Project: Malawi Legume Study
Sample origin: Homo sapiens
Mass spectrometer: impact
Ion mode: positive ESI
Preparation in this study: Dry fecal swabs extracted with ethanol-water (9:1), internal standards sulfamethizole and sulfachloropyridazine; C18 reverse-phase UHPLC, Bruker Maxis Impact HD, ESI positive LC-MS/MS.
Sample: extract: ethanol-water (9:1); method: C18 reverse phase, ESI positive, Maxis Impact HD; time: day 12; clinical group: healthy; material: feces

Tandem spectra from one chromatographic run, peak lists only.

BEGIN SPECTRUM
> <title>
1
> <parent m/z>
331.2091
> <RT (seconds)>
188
m/z | height
149.058 | 100
331.211 | 86
150.062 | 9
329.186 | 7
105.035 | 6
295.098 | 3
END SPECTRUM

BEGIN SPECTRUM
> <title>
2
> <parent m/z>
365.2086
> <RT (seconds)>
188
m/z | height
349.044 | 100
183.068 | 42
317.084 | 36
265.124 | 35
86.069 | 31
245.999 | 30
110.077 | 29
274.196 | 29
288.010 | 29
252.972 | 26
185.095 | 25
179.121 | 25
319.024 | 25
183.009 | 24
184.075 | 24
155.068 | 23
205.091 | 23
209.978 | 23
307.133 | 23
343.197 | 23
166.086 | 22
167.040 | 22
249.952 | 22
277.021 | 21
112.925 | 20
151.074 | 20
245.286 | 20
264.012 | 20
292.196 | 20
363.205 | 20
128.033 | 19
209.079 | 19
240.124 | 19
236.088 | 19
258.164 | 19
301.136 | 19
END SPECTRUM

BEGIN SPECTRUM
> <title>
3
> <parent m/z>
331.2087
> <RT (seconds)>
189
m/z | height
149.059 | 100
331.209 | 88
150.061 | 14
329.193 | 9
END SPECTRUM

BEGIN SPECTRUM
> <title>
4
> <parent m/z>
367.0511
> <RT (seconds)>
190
m/z | height
365.133 | 100
349.040 | 58
321.012 | 20
218.035 | 19
367.046 | 12
351.040 | 10
246.035 | 8
219.031 | 6
308.006 | 6
350.042 | 6
170.015 | 5
184.131 | 5
184.072 | 5
351.980 | 5
123.084 | 5
183.075 | 5
225.101 | 5
309.003 | 5
110.065 | 4
285.081 | 4
196.049 | 4
213.036 | 4
304.769 | 4
319.167 | 4
185.019 | 4
203.026 | 4
280.016 | 4
224.095 | 4
312.202 | 4
332.018 | 4
238.984 | 3
326.153 | 3
191.025 | 3
204.014 | 3
322.004 | 3
340.219 | 3
END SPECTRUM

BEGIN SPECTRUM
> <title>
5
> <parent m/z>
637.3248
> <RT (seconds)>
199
m/z | height
344.171 | 100
637.323 | 88
345.180 | 76
343.162 | 43
470.262 | 40
346.182 | 35
321.179 | 22
272.156 | 21
469.266 | 20
512.243 | 19
571.035 | 13
337.108 | 13
271.154 | 13
326.105 | 12
325.190 | 11
515.258 | 11
85.085 | 10
283.137 | 10
548.682 | 10
180.102 | 10
379.048 | 10
468.246 | 10
528.091 | 10
316.903 | 9
344.997 | 9
347.179 | 9
353.997 | 9
230.989 | 9
484.110 | 9
275.181 | 9
392.076 | 9
514.260 | 9
542.153 | 9
624.321 | 9
252.831 | 8
324.894 | 8
END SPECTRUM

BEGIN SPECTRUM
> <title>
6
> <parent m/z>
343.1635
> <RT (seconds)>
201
m/z | height
343.161 | 100
163.076 | 31
341.219 | 15
105.032 | 9
164.075 | 3
321.690 | 3
190.046 | 3
290.037 | 3
289.125 | 3
332.166 | 3
335.110 | 3
341.177 | 3
267.134 | 2
213.970 | 2
333.209 | 2
202.086 | 2
149.093 | 2
189.005 | 2
320.178 | 2
139.076 | 2
181.122 | 2
333.717 | 2
119.083 | 2
297.157 | 2
282.189 | 2
209.080 | 2
262.071 | 2
282.044 | 2
140.067 | 2
289.176 | 2
144.066 | 1
227.022 | 1
326.234 | 1
277.096 | 1
312.077 | 1
323.083 | 1
END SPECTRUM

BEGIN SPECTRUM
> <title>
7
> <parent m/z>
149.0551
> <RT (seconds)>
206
m/z | height
149.059 | 100
105.034 | 41
132.103 | 3
95.034 | 2
96.052 | 2
130.089 | 2
98.961 | 2
END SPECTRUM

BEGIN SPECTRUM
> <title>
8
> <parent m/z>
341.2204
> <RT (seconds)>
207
m/z | height
341.218 | 100
163.075 | 81
339.105 | 40
168.102 | 17
321.247 | 17
105.033 | 15
223.061 | 14
215.021 | 13
127.097 | 13
212.029 | 13
218.922 | 12
168.987 | 11
225.140 | 11
307.784 | 10
338.115 | 9
166.090 | 9
241.104 | 9
303.044 | 9
325.182 | 9
164.083 | 9
313.158 | 9
137.100 | 8
249.025 | 8
267.056 | 8
269.832 | 7
83.085 | 7
126.094 | 7
165.082 | 7
267.145 | 7
110.058 | 7
154.018 | 7
293.173 | 7
323.692 | 7
108.083 | 7
124.051 | 7
267.084 | 7
END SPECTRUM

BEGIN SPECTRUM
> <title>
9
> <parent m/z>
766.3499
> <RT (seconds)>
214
m/z | height
766.350 | 100
150.089 | 14
307.076 | 14
432.160 | 10
686.395 | 9
293.185 | 9
275.173 | 8
126.093 | 7
349.092 | 7
474.171 | 7
233.161 | 7
308.082 | 6
412.175 | 6
641.258 | 5
409.215 | 5
430.179 | 4
151.093 | 4
300.170 | 4
685.242 | 4
214.972 | 4
711.309 | 4
593.281 | 4
283.100 | 4
344.167 | 3
366.166 | 3
290.065 | 3
348.095 | 3
374.086 | 3
447.951 | 3
468.251 | 3
764.357 | 3
648.958 | 3
394.233 | 3
764.311 | 3
225.142 | 3
277.156 | 3
END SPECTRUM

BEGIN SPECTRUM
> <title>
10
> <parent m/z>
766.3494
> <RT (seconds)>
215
m/z | height
766.348 | 100
307.075 | 16
150.090 | 13
349.087 | 12
275.175 | 11
474.161 | 9
412.173 | 8
293.188 | 6
430.181 | 5
641.267 | 5
305.096 | 5
343.165 | 4
126.089 | 4
450.167 | 4
431.191 | 4
552.110 | 3
348.210 | 3
468.432 | 3
364.206 | 3
430.152 | 3
143.067 | 3
137.051 | 2
496.031 | 2
308.080 | 2
433.157 | 2
764.424 | 2
287.049 | 2
177.072 | 2
325.152 | 2
433.283 | 2
536.374 | 2
670.708 | 2
714.845 | 2
227.113 | 2
233.165 | 2
686.388 | 2
END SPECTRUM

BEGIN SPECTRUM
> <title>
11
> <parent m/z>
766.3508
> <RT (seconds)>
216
m/z | height
766.347 | 100
150.088 | 21
275.173 | 16
474.165 | 14
432.157 | 13
349.090 | 12
307.075 | 9
692.244 | 8
691.600 | 7
360.261 | 7
641.255 | 7
626.689 | 6
408.455 | 6
227.118 | 6
209.020 | 5
211.094 | 5
394.215 | 5
460.502 | 5
273.162 | 5
166.040 | 5
241.136 | 5
289.125 | 5
302.708 | 5
312.171 | 5
338.146 | 5
431.343 | 5
609.514 | 5
158.993 | 4
226.105 | 4
595.366 | 4
491.988 | 4
683.130 | 4
269.127 | 4
293.185 | 4
445.405 | 4
197.103 | 4
END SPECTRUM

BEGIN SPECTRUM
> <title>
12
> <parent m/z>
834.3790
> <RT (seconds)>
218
m/z | height
180.102 | 100
305.185 | 17
530.194 | 16
181.108 | 8
834.371 | 8
540.185 | 5
337.104 | 5
344.170 | 4
694.626 | 4
832.357 | 4
407.111 | 4
633.319 | 4
306.198 | 3
443.690 | 3
529.103 | 3
168.106 | 3
224.009 | 3
475.148 | 3
169.102 | 3
414.326 | 3
468.235 | 3
511.567 | 3
599.500 | 3
664.240 | 3
832.255 | 3
END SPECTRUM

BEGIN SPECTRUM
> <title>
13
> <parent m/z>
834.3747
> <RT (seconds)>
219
m/z | height
180.102 | 100
834.376 | 16
305.192 | 14
530.192 | 11
531.214 | 7
589.689 | 5
306.192 | 4
567.176 | 4
247.957 | 3
636.114 | 3
806.810 | 3
177.114 | 3
530.150 | 3
387.007 | 3
401.137 | 3
435.515 | 3
628.578 | 3
END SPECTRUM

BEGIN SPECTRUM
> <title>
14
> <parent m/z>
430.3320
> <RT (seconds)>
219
m/z | height
430.336 | 100
126.091 | 22
128.072 | 15
180.109 | 12
161.125 | 12
357.245 | 11
189.096 | 10
382.948 | 10
365.039 | 10
111.055 | 9
180.138 | 9
319.181 | 9
353.272 | 9
83.084 | 9
415.275 | 9
133.100 | 9
386.212 | 9
408.053 | 8
222.040 | 8
210.116 | 8
235.014 | 8
285.109 | 8
191.939 | 7
280.018 | 7
375.948 | 7
150.093 | 7
179.093 | 7
205.142 | 7
216.137 | 7
286.152 | 7
288.149 | 7
355.051 | 7
261.091 | 7
279.076 | 7
215.018 | 6
221.089 | 6
END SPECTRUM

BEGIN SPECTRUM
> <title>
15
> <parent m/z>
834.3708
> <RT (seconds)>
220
m/z | height
180.101 | 100
834.367 | 16
305.184 | 16
530.212 | 7
644.060 | 7
337.104 | 7
832.752 | 6
182.120 | 6
588.088 | 6
781.225 | 6
716.381 | 5
202.067 | 5
245.115 | 5
132.010 | 5
609.615 | 5
342.909 | 5
564.208 | 5
762.255 | 5
295.087 | 4
405.118 | 4
317.946 | 4
341.217 | 4
324.920 | 4
386.923 | 4
404.017 | 4
625.233 | 4
121.090 | 4
290.943 | 4
315.939 | 4
217.088 | 4
229.150 | 4
257.081 | 4
309.110 | 4
381.787 | 4
670.222 | 4
714.110 | 4
END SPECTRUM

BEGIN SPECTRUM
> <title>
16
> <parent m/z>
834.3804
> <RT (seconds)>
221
m/z | height
180.103 | 100
305.188 | 19
530.189 | 18
367.017 | 11
405.124 | 11
304.103 | 10
138.093 | 9
211.052 | 9
306.192 | 9
391.202 | 9
488.126 | 9
582.805 | 9
622.023 | 9
687.248 | 9
389.219 | 9
665.676 | 8
834.371 | 8
377.161 | 8
655.769 | 8
413.662 | 8
434.119 | 8
682.346 | 8
430.332 | 8
603.293 | 8
284.075 | 7
165.076 | 7
272.844 | 7
297.157 | 7
710.324 | 7
754.786 | 7
769.684 | 7
266.062 | 7
519.290 | 7
678.260 | 7
386.177 | 6
480.819 | 6
END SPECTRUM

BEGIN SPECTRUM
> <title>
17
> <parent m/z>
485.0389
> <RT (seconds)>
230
m/z | height
396.985 | 100
248.011 | 52
413.018 | 45
398.981 | 35
265.035 | 30
369.028 | 27
485.043 | 26
397.991 | 25
350.975 | 22
401.036 | 20
337.104 | 17
291.995 | 15
403.041 | 14
281.990 | 14
283.005 | 14
250.007 | 12
190.055 | 11
337.127 | 11
239.028 | 10
292.992 | 10
394.710 | 10
371.022 | 10
370.030 | 10
323.021 | 9
313.274 | 9
414.018 | 9
483.222 | 9
90.065 | 9
253.197 | 9
359.159 | 8
332.994 | 8
368.985 | 8
302.023 | 8
415.011 | 8
467.290 | 8
173.055 | 7
END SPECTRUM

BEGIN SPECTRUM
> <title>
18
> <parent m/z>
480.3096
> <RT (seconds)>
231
m/z | height
382.347 | 100
383.348 | 25
400.358 | 7
241.160 | 7
396.991 | 6
384.357 | 6
385.999 | 5
162.047 | 5
441.168 | 5
127.097 | 5
331.996 | 4
221.137 | 4
294.173 | 4
463.727 | 4
445.021 | 4
447.726 | 4
222.017 | 4
261.194 | 4
374.190 | 4
384.015 | 4
140.063 | 4
201.162 | 4
426.026 | 4
430.510 | 4
97.065 | 4
196.975 | 4
224.062 | 4
300.024 | 4
333.030 | 4
383.212 | 4
391.087 | 4
401.034 | 4
438.956 | 4
449.266 | 4
463.023 | 4
90.975 | 3
END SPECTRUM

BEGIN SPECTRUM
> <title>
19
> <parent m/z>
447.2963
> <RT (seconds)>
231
m/z | height
447.295 | 100
430.334 | 20
274.229 | 16
156.108 | 12
445.134 | 12
428.314 | 12
383.293 | 11
383.090 | 11
431.347 | 11
445.174 | 11
445.279 | 10
445.214 | 10
149.065 | 9
248.074 | 9
427.656 | 9
432.657 | 9
442.068 | 8
281.067 | 8
308.223 | 8
314.150 | 8
145.098 | 8
187.144 | 8
227.021 | 8
367.150 | 8
169.072 | 8
98.986 | 7
284.149 | 7
298.049 | 7
413.022 | 7
421.851 | 7
162.087 | 7
285.060 | 7
304.777 | 7
323.007 | 7
365.038 | 7
413.174 | 7
END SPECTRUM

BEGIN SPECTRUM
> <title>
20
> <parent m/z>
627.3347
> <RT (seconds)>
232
m/z | height
593.337 | 100
468.247 | 71
625.360 | 55
309.183 | 50
184.097 | 48
624.039 | 38
291.170 | 33
469.254 | 30
126.091 | 30
542.012 | 24
301.152 | 23
594.333 | 22
344.170 | 21
285.157 | 19
150.097 | 17
430.035 | 17
625.041 | 16
529.239 | 15
289.161 | 14
484.242 | 14
623.986 | 14
293.205 | 13
176.118 | 13
609.331 | 12
339.102 | 12
166.088 | 11
544.939 | 11
275.168 | 11
345.979 | 11
423.403 | 11
286.160 | 11
292.169 | 11
308.055 | 11
465.497 | 11
610.322 | 11
594.279 | 10
END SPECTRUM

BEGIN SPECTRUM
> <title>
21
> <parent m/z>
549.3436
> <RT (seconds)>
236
m/z | height
549.344 | 100
300.184 | 80
299.176 | 47
301.189 | 33
425.261 | 12
338.101 | 7
227.155 | 6
424.242 | 5
165.079 | 4
426.276 | 4
199.149 | 4
447.259 | 4
466.242 | 4
547.321 | 4
123.045 | 4
422.146 | 4
225.137 | 4
234.957 | 4
464.115 | 4
538.229 | 4
237.053 | 4
319.075 | 4
337.113 | 4
350.094 | 4
456.166 | 4
471.320 | 3
122.097 | 3
271.143 | 3
449.250 | 3
481.267 | 3
187.131 | 3
293.218 | 3
353.165 | 3
423.214 | 3
465.812 | 3
531.226 | 3
END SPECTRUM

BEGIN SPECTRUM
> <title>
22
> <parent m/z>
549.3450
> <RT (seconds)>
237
m/z | height
549.345 | 100
300.184 | 53
299.176 | 50
301.187 | 13
425.268 | 8
424.260 | 8
285.158 | 7
225.141 | 6
302.194 | 6
241.170 | 5
426.268 | 4
547.307 | 3
293.212 | 3
425.236 | 3
211.129 | 3
226.143 | 2
301.112 | 2
425.160 | 2
223.074 | 2
337.106 | 2
339.220 | 2
299.926 | 2
547.776 | 2
547.257 | 2
238.116 | 2
547.364 | 2
368.986 | 2
471.198 | 2
532.365 | 2
271.147 | 2
433.138 | 2
END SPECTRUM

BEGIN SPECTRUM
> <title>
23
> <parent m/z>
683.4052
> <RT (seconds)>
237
m/z | height
512.274 | 100
513.284 | 30
366.143 | 28
365.143 | 24
466.233 | 18
591.326 | 14
411.232 | 10
337.104 | 10
338.113 | 9
575.178 | 9
548.704 | 9
366.106 | 9
656.616 | 8
664.358 | 8
393.190 | 8
405.045 | 8
441.276 | 8
361.147 | 7
439.224 | 7
558.267 | 7
83.083 | 7
468.278 | 7
592.310 | 7
601.407 | 7
218.115 | 7
276.025 | 7
365.427 | 7
407.076 | 7
447.487 | 7
499.486 | 7
514.165 | 7
369.194 | 6
509.149 | 6
85.091 | 6
155.059 | 6
388.224 | 6
END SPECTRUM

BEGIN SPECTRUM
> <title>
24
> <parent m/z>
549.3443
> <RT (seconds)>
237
m/z | height
549.346 | 100
300.183 | 56
299.175 | 32
425.269 | 10
301.186 | 9
424.260 | 8
241.166 | 3
285.157 | 3
547.324 | 3
227.157 | 3
226.152 | 2
225.137 | 2
164.073 | 2
134.093 | 2
302.195 | 2
END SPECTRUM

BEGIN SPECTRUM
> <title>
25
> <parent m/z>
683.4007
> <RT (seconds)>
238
m/z | height
512.275 | 100
513.279 | 22
683.402 | 20
366.144 | 18
367.149 | 15
466.204 | 14
393.203 | 12
545.158 | 11
584.075 | 11
338.109 | 11
397.192 | 9
312.147 | 9
482.490 | 9
238.051 | 9
322.158 | 9
334.187 | 9
467.135 | 9
231.148 | 8
574.279 | 8
629.168 | 8
269.104 | 8
367.206 | 8
591.922 | 8
280.959 | 8
418.262 | 8
112.022 | 8
411.183 | 8
464.968 | 8
611.604 | 8
194.978 | 7
199.079 | 7
271.098 | 7
384.184 | 7
214.095 | 7
268.115 | 7
194.083 | 7
END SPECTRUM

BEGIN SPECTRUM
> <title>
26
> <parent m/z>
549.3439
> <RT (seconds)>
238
m/z | height
549.345 | 100
300.181 | 56
299.175 | 41
425.268 | 13
301.188 | 12
424.257 | 5
337.104 | 5
426.271 | 4
547.331 | 4
227.154 | 3
427.269 | 3
285.163 | 3
225.141 | 2
226.145 | 2
197.107 | 2
END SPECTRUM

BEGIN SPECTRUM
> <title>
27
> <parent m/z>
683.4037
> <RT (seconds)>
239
m/z | height
512.274 | 100
513.277 | 40
337.103 | 27
338.110 | 19
242.123 | 13
219.236 | 13
232.100 | 13
268.120 | 12
365.126 | 12
367.139 | 12
331.157 | 12
366.149 | 11
680.365 | 11
359.173 | 11
318.196 | 10
499.661 | 10
231.958 | 10
397.176 | 10
439.214 | 10
343.165 | 9
371.113 | 9
269.121 | 9
317.100 | 9
382.058 | 9
513.216 | 9
186.059 | 9
186.077 | 9
366.093 | 9
466.239 | 9
485.402 | 9
254.136 | 8
313.143 | 8
628.694 | 8
491.029 | 8
509.217 | 8
512.209 | 8
END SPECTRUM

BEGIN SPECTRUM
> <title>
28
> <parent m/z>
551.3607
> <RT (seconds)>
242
m/z | height
300.185 | 100
549.343 | 75
301.193 | 59
551.356 | 58
426.276 | 43
299.172 | 29
425.264 | 16
424.261 | 14
427.280 | 13
337.103 | 13
271.145 | 11
300.152 | 8
256.116 | 7
136.113 | 7
285.159 | 7
549.273 | 7
302.198 | 6
122.099 | 6
272.155 | 5
428.284 | 5
164.079 | 5
281.166 | 5
465.022 | 5
513.177 | 5
255.189 | 5
199.119 | 4
269.123 | 4
163.149 | 4
535.790 | 4
354.676 | 4
417.467 | 4
548.649 | 4
375.287 | 4
223.135 | 4
270.080 | 4
397.256 | 4
END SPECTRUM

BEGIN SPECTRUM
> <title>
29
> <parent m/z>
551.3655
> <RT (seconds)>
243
m/z | height
551.357 | 100
300.185 | 79
549.342 | 52
301.191 | 43
426.274 | 43
299.174 | 18
302.198 | 10
337.107 | 9
424.260 | 8
242.177 | 7
401.012 | 6
225.138 | 6
303.121 | 6
475.164 | 6
117.994 | 5
272.056 | 5
354.067 | 5
548.337 | 5
299.299 | 5
488.191 | 5
177.055 | 5
187.144 | 5
254.088 | 5
393.209 | 5
549.575 | 5
209.103 | 5
227.003 | 5
238.111 | 5
304.175 | 5
424.208 | 5
99.985 | 5
189.090 | 5
418.105 | 5
435.169 | 5
446.081 | 5
515.337 | 5
END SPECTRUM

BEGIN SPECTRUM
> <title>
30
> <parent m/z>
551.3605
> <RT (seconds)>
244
m/z | height
551.363 | 100
426.277 | 56
300.188 | 39
427.275 | 30
549.358 | 24
301.192 | 24
227.157 | 22
299.168 | 12
400.774 | 11
337.111 | 10
302.209 | 10
140.075 | 9
215.020 | 9
375.052 | 9
448.043 | 8
211.170 | 8
225.133 | 8
259.176 | 7
131.086 | 7
503.150 | 7
141.090 | 7
262.040 | 7
216.129 | 6
330.146 | 6
347.160 | 6
467.139 | 6
256.318 | 6
409.060 | 6
503.327 | 6
301.146 | 6
365.139 | 6
384.682 | 6
453.367 | 6
128.952 | 5
468.207 | 5
506.781 | 5
END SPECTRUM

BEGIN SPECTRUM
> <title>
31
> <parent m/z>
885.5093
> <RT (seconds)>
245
m/z | height
885.511 | 100
343.166 | 28
510.256 | 20
635.333 | 18
761.443 | 17
883.495 | 16
760.437 | 13
882.363 | 11
636.343 | 10
570.528 | 10
420.088 | 9
735.529 | 8
508.204 | 8
870.512 | 8
485.223 | 7
670.188 | 7
702.282 | 7
545.369 | 7
641.526 | 7
633.813 | 7
691.041 | 7
804.153 | 7
558.889 | 6
585.020 | 6
283.056 | 6
297.159 | 6
882.517 | 6
270.154 | 6
351.067 | 6
622.039 | 6
659.348 | 6
345.178 | 6
634.597 | 6
368.792 | 6
390.226 | 6
522.144 | 6
END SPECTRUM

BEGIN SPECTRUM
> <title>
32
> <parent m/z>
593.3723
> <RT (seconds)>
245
m/z | height
345.181 | 100
470.264 | 70
346.185 | 25
471.264 | 22
166.086 | 15
285.162 | 13
344.172 | 11
272.152 | 9
547.326 | 9
271.144 | 7
423.251 | 6
424.257 | 6
270.139 | 6
211.124 | 6
178.088 | 6
299.173 | 5
124.077 | 5
286.167 | 5
148.078 | 5
213.136 | 4
126.093 | 4
338.084 | 4
472.279 | 4
347.179 | 3
225.141 | 3
468.257 | 3
END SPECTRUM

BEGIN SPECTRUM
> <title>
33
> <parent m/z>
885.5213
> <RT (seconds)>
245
m/z | height
885.515 | 100
343.165 | 16
635.344 | 15
760.429 | 14
636.338 | 14
762.442 | 13
761.444 | 9
883.488 | 7
337.101 | 6
509.247 | 6
344.164 | 6
510.261 | 6
662.517 | 6
828.067 | 6
614.204 | 5
549.307 | 5
606.057 | 5
336.954 | 5
249.063 | 5
314.165 | 5
763.413 | 5
635.260 | 4
257.184 | 4
731.390 | 4
181.047 | 4
492.990 | 4
510.212 | 4
592.334 | 4
577.550 | 4
642.879 | 4
665.704 | 4
695.622 | 4
209.080 | 4
695.433 | 4
750.185 | 4
571.347 | 4
END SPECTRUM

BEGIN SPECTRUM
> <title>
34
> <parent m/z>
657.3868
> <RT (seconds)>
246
m/z | height
349.211 | 100
291.171 | 31
224.130 | 24
350.218 | 18
609.334 | 16
177.117 | 14
468.659 | 14
338.122 | 13
414.181 | 12
466.231 | 12
273.145 | 12
640.352 | 11
293.179 | 10
348.727 | 10
597.317 | 10
475.203 | 10
506.192 | 10
162.029 | 9
268.149 | 9
285.077 | 9
301.143 | 9
343.180 | 9
348.820 | 9
150.097 | 9
337.095 | 9
469.246 | 9
341.162 | 9
408.930 | 9
450.206 | 9
585.454 | 9
617.333 | 9
484.185 | 8
591.083 | 8
597.259 | 8
622.015 | 8
238.115 | 8
END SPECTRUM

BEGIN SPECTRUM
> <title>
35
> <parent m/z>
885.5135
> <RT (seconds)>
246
m/z | height
885.509 | 100
343.167 | 23
760.424 | 19
635.350 | 19
510.258 | 13
636.346 | 13
761.456 | 12
344.162 | 7
635.303 | 7
283.145 | 6
593.332 | 5
883.502 | 5
468.255 | 4
301.167 | 4
623.230 | 4
642.131 | 4
289.274 | 4
616.300 | 4
677.994 | 3
547.865 | 3
508.201 | 3
622.333 | 3
725.379 | 3
332.129 | 3
642.426 | 3
515.459 | 3
644.015 | 3
644.193 | 3
863.193 | 3
303.127 | 3
507.044 | 3
858.919 | 3
254.143 | 3
493.020 | 3
625.071 | 3
753.252 | 3
END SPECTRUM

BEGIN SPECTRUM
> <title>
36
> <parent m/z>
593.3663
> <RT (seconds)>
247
m/z | height
470.265 | 100
345.181 | 82
346.190 | 18
471.268 | 18
285.156 | 14
166.086 | 14
344.174 | 9
179.092 | 8
347.192 | 7
337.098 | 7
286.167 | 7
272.151 | 5
303.173 | 5
424.258 | 5
591.312 | 5
134.097 | 4
422.240 | 4
345.120 | 4
338.107 | 4
178.082 | 4
423.244 | 4
328.167 | 4
213.140 | 4
226.151 | 4
466.233 | 4
149.059 | 3
283.141 | 3
126.085 | 3
327.173 | 3
470.167 | 3
384.199 | 3
END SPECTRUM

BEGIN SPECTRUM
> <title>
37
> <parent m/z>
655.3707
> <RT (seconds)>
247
m/z | height
337.106 | 100
338.108 | 91
291.168 | 36
609.325 | 28
150.094 | 22
339.110 | 22
349.214 | 16
610.333 | 15
293.186 | 12
224.126 | 12
273.162 | 11
292.171 | 9
350.220 | 7
500.725 | 7
655.376 | 7
291.030 | 6
465.250 | 6
337.149 | 6
136.076 | 5
294.188 | 5
257.136 | 5
359.106 | 5
307.139 | 5
319.154 | 5
342.963 | 5
574.125 | 5
140.996 | 5
178.056 | 5
301.014 | 5
422.905 | 5
618.325 | 5
147.116 | 4
248.124 | 4
300.106 | 4
360.026 | 4
407.059 | 4
END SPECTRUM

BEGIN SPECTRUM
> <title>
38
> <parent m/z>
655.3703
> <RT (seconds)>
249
m/z | height
337.103 | 100
338.108 | 69
291.170 | 25
609.324 | 17
150.090 | 15
293.186 | 15
349.209 | 12
273.157 | 11
134.059 | 10
653.319 | 10
292.171 | 9
126.090 | 8
617.312 | 8
584.968 | 7
515.675 | 7
233.164 | 7
224.126 | 6
275.174 | 6
353.142 | 6
339.107 | 6
610.340 | 6
651.022 | 6
267.003 | 5
223.117 | 5
225.133 | 5
324.177 | 5
324.730 | 5
418.928 | 5
433.315 | 5
579.174 | 5
655.371 | 5
168.102 | 5
347.010 | 5
651.796 | 5
166.084 | 5
275.136 | 5
END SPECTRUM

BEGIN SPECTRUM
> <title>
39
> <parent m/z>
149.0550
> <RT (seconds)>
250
m/z | height
105.033 | 100
121.034 | 15
97.032 | 12
84.953 | 7
END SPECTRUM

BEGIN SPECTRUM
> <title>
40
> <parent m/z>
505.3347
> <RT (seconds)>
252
m/z | height
505.334 | 100
337.112 | 9
444.311 | 9
503.324 | 7
304.049 | 6
179.104 | 6
497.272 | 5
345.140 | 5
114.865 | 5
183.143 | 5
394.810 | 5
417.194 | 5
176.108 | 4
360.173 | 4
407.257 | 4
326.666 | 4
201.963 | 4
298.085 | 4
469.533 | 4
248.029 | 4
385.063 | 4
409.164 | 4
503.274 | 4
273.218 | 4
290.003 | 4
331.127 | 4
383.301 | 4
490.327 | 4
456.976 | 4
494.219 | 4
101.116 | 3
288.978 | 3
485.314 | 3
267.110 | 3
281.210 | 3
467.206 | 3
END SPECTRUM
